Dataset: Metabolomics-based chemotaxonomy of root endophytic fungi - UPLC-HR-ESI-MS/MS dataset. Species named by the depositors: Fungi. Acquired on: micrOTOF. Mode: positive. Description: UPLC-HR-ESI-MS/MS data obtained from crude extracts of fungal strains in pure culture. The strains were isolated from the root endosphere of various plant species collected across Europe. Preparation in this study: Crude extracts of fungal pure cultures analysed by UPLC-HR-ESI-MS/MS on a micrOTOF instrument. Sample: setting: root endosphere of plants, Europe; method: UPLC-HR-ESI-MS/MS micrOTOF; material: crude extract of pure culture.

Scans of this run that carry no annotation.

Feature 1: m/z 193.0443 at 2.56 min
ms2 <- data.frame(mz = c(95.0537, 104.0234, 107.0506, 121.0215, 121.9876, 124.0090, 150.0437, 151.9792, 165.0412, 177.0498),
  rel_int = c(31, 56, 51, 66, 54, 100, 41, 45, 41, 34))

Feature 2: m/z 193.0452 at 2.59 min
ms2 <- data.frame(mz = c(99.0388, 99.0451, 122.0297, 123.0984, 124.0090, 125.0082, 129.0739, 134.0783, 149.0961, 164.0473),
  rel_int = c(81, 81, 100, 100, 64, 87, 66, 79, 72, 89))

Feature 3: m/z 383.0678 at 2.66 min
ms2 <- data.frame(mz = c(109.0508, 158.0751, 163.0889, 194.0091, 213.0766, 228.0428, 243.0514, 245.0356, 273.0637, 287.0493),
  rel_int = c(44, 39, 37, 38, 44, 43, 47, 44, 100, 54))

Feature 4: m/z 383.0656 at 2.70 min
ms2 <- data.frame(mz = c(164.0473, 312.0390, 368.0170, 368.0292, 368.0414, 368.0535, 369.0167, 369.0289, 369.0411, 369.0533),
  rel_int = c(36, 40, 37, 87, 100, 58, 41, 58, 53, 35))

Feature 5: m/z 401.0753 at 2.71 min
ms2 <- data.frame(mz = c(300.0625, 305.0446, 309.0285, 313.0608, 323.0503, 327.0578, 340.0480, 341.0443, 368.0414, 383.0558),
  rel_int = c(54, 54, 50, 54, 52, 58, 54, 69, 97, 100))

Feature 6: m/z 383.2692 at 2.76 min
ms2 <- data.frame(mz = c(155.0638, 155.0717, 209.0263, 211.0605, 273.0427, 273.0532, 273.0637, 273.0742, 368.0414, 368.0535),
  rel_int = c(81, 90, 67, 60, 62, 90, 97, 71, 100, 94))

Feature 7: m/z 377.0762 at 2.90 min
ms2 <- data.frame(mz = c(135.0582, 193.0549, 287.0385, 288.0616, 291.0334, 292.0528, 300.0185, 315.0416, 333.0228, 335.0657),
  rel_int = c(22, 37, 22, 26, 37, 22, 90, 100, 28, 22))

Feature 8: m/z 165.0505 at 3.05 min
ms2 <- data.frame(mz = c(96.0345, 96.0407, 108.0583, 109.0641, 111.0763, 116.9689, 122.0367, 136.0416, 148.0511, 150.0282),
  rel_int = c(46, 61, 49, 100, 56, 51, 44, 56, 46, 59))

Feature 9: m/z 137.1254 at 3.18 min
ms2 <- data.frame(mz = c(95.0351, 95.0413, 95.0475, 95.0537, 105.0558, 105.0624, 105.0689, 105.0754, 125.0934),
  rel_int = c(52, 100, 84, 39, 42, 87, 84, 35, 26))

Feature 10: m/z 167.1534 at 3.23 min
ms2 <- data.frame(mz = c(95.0661, 95.0723, 102.0380, 102.9638, 105.0363, 105.0493, 107.0506, 121.0634, 122.0297, 123.0420),
  rel_int = c(21, 21, 20, 24, 40, 33, 40, 23, 20, 100))

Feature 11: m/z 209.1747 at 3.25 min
ms2 <- data.frame(mz = c(105.0298, 120.0523, 121.0285, 122.0367, 123.0772, 136.0416, 148.0511, 149.0496, 179.0668, 180.0028),
  rel_int = c(100, 35, 39, 37, 35, 41, 65, 50, 40, 52))

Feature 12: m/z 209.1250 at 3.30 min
ms2 <- data.frame(mz = c(107.0506, 108.0517, 109.0641, 109.0973, 137.0285, 138.0191, 151.0021, 166.0217, 191.0219, 194.0179),
  rel_int = c(45, 71, 55, 100, 76, 59, 72, 64, 87, 54))

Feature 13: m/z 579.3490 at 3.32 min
ms2 <- data.frame(mz = c(195.0188, 385.0846, 411.6754, 411.7527, 489.1033, 517.0920, 518.0890, 544.0507, 561.1141, 562.0773),
  rel_int = c(100, 35, 41, 31, 34, 70, 46, 35, 32, 32))

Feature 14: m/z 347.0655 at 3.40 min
ms2 <- data.frame(mz = c(102.1214, 102.1278, 132.9776, 132.9849, 193.0725, 193.0813, 195.0543, 248.0571, 248.0672, 329.0709),
  rel_int = c(67, 64, 77, 71, 100, 90, 61, 64, 57, 56))

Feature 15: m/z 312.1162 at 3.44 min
ms2 <- data.frame(mz = c(95.0785, 102.1278, 107.0440, 137.0509, 147.0405, 152.0810, 177.0498, 189.0433, 207.0751, 217.0442),
  rel_int = c(27, 30, 32, 34, 38, 32, 46, 100, 31, 33))

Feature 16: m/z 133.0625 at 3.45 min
ms2 <- data.frame(mz = c(110.9692, 125.1076),
  rel_int = c(100, 100))

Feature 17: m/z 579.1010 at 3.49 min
ms2 <- data.frame(mz = c(195.0188, 195.0720, 325.0624, 337.0565, 385.0846, 466.1479, 502.0678, 515.0722, 517.1209, 561.0991),
  rel_int = c(100, 60, 42, 41, 70, 51, 44, 53, 84, 72))

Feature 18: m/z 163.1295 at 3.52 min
ms2 <- data.frame(mz = c(103.0605, 109.0973, 118.0635, 133.0142, 149.0651, 151.0255),
  rel_int = c(71, 53, 76, 59, 100, 85))

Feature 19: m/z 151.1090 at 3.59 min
ms2 <- data.frame(mz = c(125.1502),
  rel_int = c(100))

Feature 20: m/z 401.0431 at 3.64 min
ms2 <- data.frame(mz = c(165.0493, 179.0668, 193.0461, 195.0632, 209.0355, 309.0620, 342.0067, 354.0557, 357.0495, 359.0564),
  rel_int = c(48, 42, 51, 38, 100, 58, 47, 48, 62, 36))

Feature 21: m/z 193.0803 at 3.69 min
ms2 <- data.frame(mz = c(96.9328, 105.0363, 107.0440, 115.0536, 123.9807, 135.0803, 136.0712, 155.0559, 165.1391, 177.0160),
  rel_int = c(49, 51, 100, 95, 60, 78, 98, 67, 52, 76))

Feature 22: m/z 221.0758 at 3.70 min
ms2 <- data.frame(mz = c(115.0536, 137.0434, 137.0509, 137.0583, 178.0484, 178.0569, 178.0654, 205.0422, 205.0513, 205.0603),
  rel_int = c(46, 60, 79, 74, 75, 100, 68, 49, 62, 46))

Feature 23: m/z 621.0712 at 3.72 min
ms2 <- data.frame(mz = c(193.0461, 209.0355, 221.0766, 229.1375, 369.0777, 383.0682, 396.0541, 399.0552, 411.6754, 411.7527),
  rel_int = c(100, 97, 52, 71, 49, 69, 54, 56, 83, 59))

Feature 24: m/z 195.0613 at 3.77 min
ms2 <- data.frame(mz = c(105.0298, 109.0641, 119.0455, 123.0420, 124.0444, 137.0583, 142.0699, 148.0511, 152.0418, 165.0575),
  rel_int = c(13, 22, 13, 100, 34, 22, 13, 14, 23, 30))

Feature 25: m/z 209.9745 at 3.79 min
ms2 <- data.frame(mz = c(107.0112, 107.0440, 110.0346, 117.0651, 135.0434, 146.0258, 148.0511, 150.0282, 165.0493, 191.0131),
  rel_int = c(99, 77, 46, 52, 74, 43, 50, 63, 100, 58))

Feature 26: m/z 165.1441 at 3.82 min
ms2 <- data.frame(mz = c(95.0413, 95.0475, 95.0537, 119.0593, 121.0285, 122.0437, 123.0349, 137.0509, 147.0405, 150.0282),
  rel_int = c(63, 85, 50, 37, 35, 35, 73, 85, 100, 72))

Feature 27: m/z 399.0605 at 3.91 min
ms2 <- data.frame(mz = c(165.0493, 193.0461, 195.0543, 209.0447, 325.0624, 326.0249, 331.0670, 339.0767, 370.0544, 381.0448),
  rel_int = c(44, 33, 48, 27, 46, 36, 25, 45, 100, 46))

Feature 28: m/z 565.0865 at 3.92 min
ms2 <- data.frame(mz = c(171.0842, 193.0461, 207.0660, 225.0985, 411.6754, 411.7527, 414.1015, 415.0843, 510.1115, 528.1552),
  rel_int = c(24, 44, 25, 27, 48, 50, 100, 27, 37, 41))

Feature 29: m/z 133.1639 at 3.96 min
ms2 <- data.frame(mz = c(125.1076),
  rel_int = c(100))

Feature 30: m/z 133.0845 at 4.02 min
ms2 <- data.frame(mz = c(119.0316, 119.0385, 119.0455),
  rel_int = c(95, 100, 58))

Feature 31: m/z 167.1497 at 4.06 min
ms2 <- data.frame(mz = c(96.0532, 96.0594, 96.0656, 100.0653, 100.0716, 109.0906, 121.0634, 121.0704, 122.0297, 123.0631),
  rel_int = c(77, 100, 55, 70, 66, 57, 50, 48, 59, 50))

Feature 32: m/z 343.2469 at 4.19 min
ms2 <- data.frame(mz = c(107.0374, 131.0003, 177.0414, 183.0490, 183.0576, 195.0366, 228.0428, 257.0495, 257.0596, 284.0443),
  rel_int = c(76, 73, 69, 100, 80, 87, 67, 91, 75, 69))

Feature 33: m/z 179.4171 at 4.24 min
ms2 <- data.frame(mz = c(95.0413, 95.0475, 108.0583, 109.0243, 119.0385, 121.0634, 123.0420, 128.0585, 148.0511, 161.0514),
  rel_int = c(54, 54, 64, 64, 56, 100, 62, 54, 77, 77))

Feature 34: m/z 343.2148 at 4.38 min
ms2 <- data.frame(mz = c(121.0285, 173.0920, 210.0652, 225.0414, 229.0894, 282.0463, 283.0391, 297.0667, 310.0229, 325.0624),
  rel_int = c(74, 37, 34, 42, 43, 100, 35, 35, 40, 79))

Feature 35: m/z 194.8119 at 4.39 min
ms2 <- data.frame(mz = c(97.0579, 97.0642, 105.0689, 118.0428, 123.0420, 123.0490, 133.0581, 133.0654, 147.0405, 147.0482),
  rel_int = c(92, 99, 73, 86, 90, 91, 71, 84, 95, 100))

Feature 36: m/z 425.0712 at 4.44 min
ms2 <- data.frame(mz = c(147.0405, 149.0496, 150.0282, 165.0493, 166.0544, 177.0414, 179.0243, 179.0668, 343.0528, 411.6754),
  rel_int = c(58, 33, 41, 26, 43, 33, 52, 100, 28, 37))

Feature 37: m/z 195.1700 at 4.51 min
ms2 <- data.frame(mz = c(105.0298, 105.0624, 109.0707, 121.0634, 124.0373, 133.0654, 134.0269, 135.0582, 137.0583, 166.0217),
  rel_int = c(46, 67, 68, 100, 55, 49, 45, 46, 46, 50))

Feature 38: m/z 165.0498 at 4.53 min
ms2 <- data.frame(mz = c(103.0218, 103.0283, 103.0347, 103.0412, 155.8952),
  rel_int = c(30, 90, 100, 50, 40))

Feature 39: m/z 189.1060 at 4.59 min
ms2 <- data.frame(mz = c(104.0623, 118.0359, 119.0039, 132.0564, 133.0654, 135.0360, 149.0729, 165.0330, 176.0456, 176.0709),
  rel_int = c(49, 100, 46, 44, 89, 44, 51, 51, 48, 44))

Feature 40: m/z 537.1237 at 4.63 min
ms2 <- data.frame(mz = c(102.1214, 102.1278, 193.0461, 193.0549, 249.0584, 249.0684, 411.6754, 411.7527, 425.0549, 440.0994),
  rel_int = c(38, 42, 41, 38, 32, 33, 100, 44, 30, 30))

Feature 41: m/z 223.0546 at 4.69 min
ms2 <- data.frame(mz = c(105.0689, 107.0900, 115.0536, 137.0583, 160.0455, 163.0321, 177.0498, 178.0654, 205.0422, 206.0437),
  rel_int = c(24, 37, 22, 38, 25, 45, 30, 35, 100, 23))

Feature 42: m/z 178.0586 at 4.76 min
ms2 <- data.frame(mz = c(99.0451, 100.0081, 100.0145, 119.0316, 119.0385, 119.0455, 119.0524, 119.0593, 151.0645, 151.0723),
  rel_int = c(81, 73, 100, 65, 70, 65, 76, 62, 97, 70))

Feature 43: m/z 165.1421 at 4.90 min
ms2 <- data.frame(mz = c(105.0623, 107.0440, 109.0973, 120.0454, 121.0774, 123.1124, 134.0563, 135.0434),
  rel_int = c(22, 17, 100, 20, 30, 37, 45, 33))

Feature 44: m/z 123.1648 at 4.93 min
ms2 <- data.frame(mz = c(122.4018, 122.4088, 122.4158),
  rel_int = c(80, 100, 60))

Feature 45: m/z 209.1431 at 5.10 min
ms2 <- data.frame(mz = c(102.0508, 104.0558, 105.0689, 107.0440, 118.0428, 118.0635, 121.0634, 133.0654, 164.0392, 178.0653),
  rel_int = c(25, 32, 65, 65, 100, 34, 34, 87, 27, 29))

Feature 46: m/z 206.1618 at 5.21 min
ms2 <- data.frame(mz = c(103.0476, 105.0623, 117.0788, 133.0581, 135.0287, 136.1008, 146.0641, 147.0405, 154.0531, 177.0414),
  rel_int = c(38, 100, 33, 58, 47, 35, 33, 39, 45, 61))

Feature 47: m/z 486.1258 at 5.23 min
ms2 <- data.frame(mz = c(125.0934, 165.0412, 165.0493, 221.1049, 221.1144, 253.1139, 253.1240, 280.9807, 411.6754, 411.7527),
  rel_int = c(27, 38, 40, 29, 30, 33, 39, 29, 100, 43))

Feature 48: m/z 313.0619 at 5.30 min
ms2 <- data.frame(mz = c(95.0413, 95.0475, 95.0537, 102.1214, 105.0363, 122.0296, 129.0595, 133.0288, 189.0520, 200.0440),
  rel_int = c(33, 37, 19, 53, 40, 99, 21, 38, 100, 24))

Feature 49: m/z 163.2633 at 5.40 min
ms2 <- data.frame(mz = c(106.0607, 116.0640, 122.0296, 147.9893),
  rel_int = c(87, 58, 90, 100))

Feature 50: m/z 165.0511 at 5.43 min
ms2 <- data.frame(mz = c(104.0428, 105.0623, 107.0900, 109.1039, 119.0039, 124.0373, 147.0405),
  rel_int = c(68, 100, 97, 92, 35, 70, 100))

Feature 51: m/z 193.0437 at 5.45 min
ms2 <- data.frame(mz = c(97.0579, 97.0641, 97.0704, 118.0359, 118.0428, 123.0349, 123.0420, 123.0490, 152.0340, 152.0418),
  rel_int = c(77, 100, 63, 31, 29, 27, 44, 37, 30, 32))

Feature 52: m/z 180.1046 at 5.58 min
ms2 <- data.frame(mz = c(97.0266, 102.1214, 103.0283, 109.0641, 119.0524, 120.0454, 129.0162, 133.0581, 137.0657, 147.0405),
  rel_int = c(28, 24, 28, 29, 97, 35, 29, 60, 38, 100))

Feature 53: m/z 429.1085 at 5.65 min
ms2 <- data.frame(mz = c(165.0575, 193.0372, 195.0543, 195.0632, 209.0355, 299.0732, 299.0842, 343.1116, 411.6754, 411.7527),
  rel_int = c(82, 65, 69, 76, 73, 73, 86, 64, 95, 100))

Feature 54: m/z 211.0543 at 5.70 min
ms2 <- data.frame(mz = c(97.0454, 97.0516, 97.0579, 97.0641, 97.0704, 118.0428, 131.0439, 132.0564, 133.0654, 147.0405),
  rel_int = c(24, 44, 84, 100, 68, 58, 30, 24, 68, 23))

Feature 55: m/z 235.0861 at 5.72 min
ms2 <- data.frame(mz = c(105.0689, 111.0495, 122.0577, 133.0581, 142.0775, 151.0723, 163.0726, 164.0473, 164.0717, 179.0668),
  rel_int = c(50, 35, 50, 87, 46, 46, 39, 37, 44, 100))

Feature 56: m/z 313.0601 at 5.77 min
ms2 <- data.frame(mz = c(102.1214, 109.1039, 122.0296, 135.0803, 143.0405, 145.0680, 161.0756, 163.0321, 171.0426, 189.0520),
  rel_int = c(80, 36, 36, 33, 36, 29, 39, 55, 39, 100))

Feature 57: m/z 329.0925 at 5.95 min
ms2 <- data.frame(mz = c(102.1278, 117.9945, 121.1053, 123.1195, 137.0657, 138.0564, 138.0788, 163.1132, 165.0493, 171.0842),
  rel_int = c(20, 19, 23, 16, 16, 27, 32, 16, 100, 15))

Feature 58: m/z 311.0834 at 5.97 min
ms2 <- data.frame(mz = c(105.0689, 108.0451, 109.1105, 135.0803, 162.0604, 163.0645, 171.0343, 189.0520, 203.1006, 226.9412),
  rel_int = c(24, 17, 22, 37, 27, 19, 20, 100, 17, 18))

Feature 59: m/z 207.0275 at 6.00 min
ms2 <- data.frame(mz = c(97.0579, 97.0641, 97.0704, 104.0558, 118.0428, 123.0843, 133.0581, 147.0405, 147.0867, 190.9955),
  rel_int = c(53, 60, 38, 63, 100, 34, 63, 90, 40, 42))

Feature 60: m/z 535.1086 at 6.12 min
ms2 <- data.frame(mz = c(151.0567, 151.0645, 151.0723, 317.0965, 342.0771, 342.0888, 411.6754, 411.7527, 416.3015, 436.0053),
  rel_int = c(59, 67, 52, 51, 54, 50, 100, 100, 58, 50))
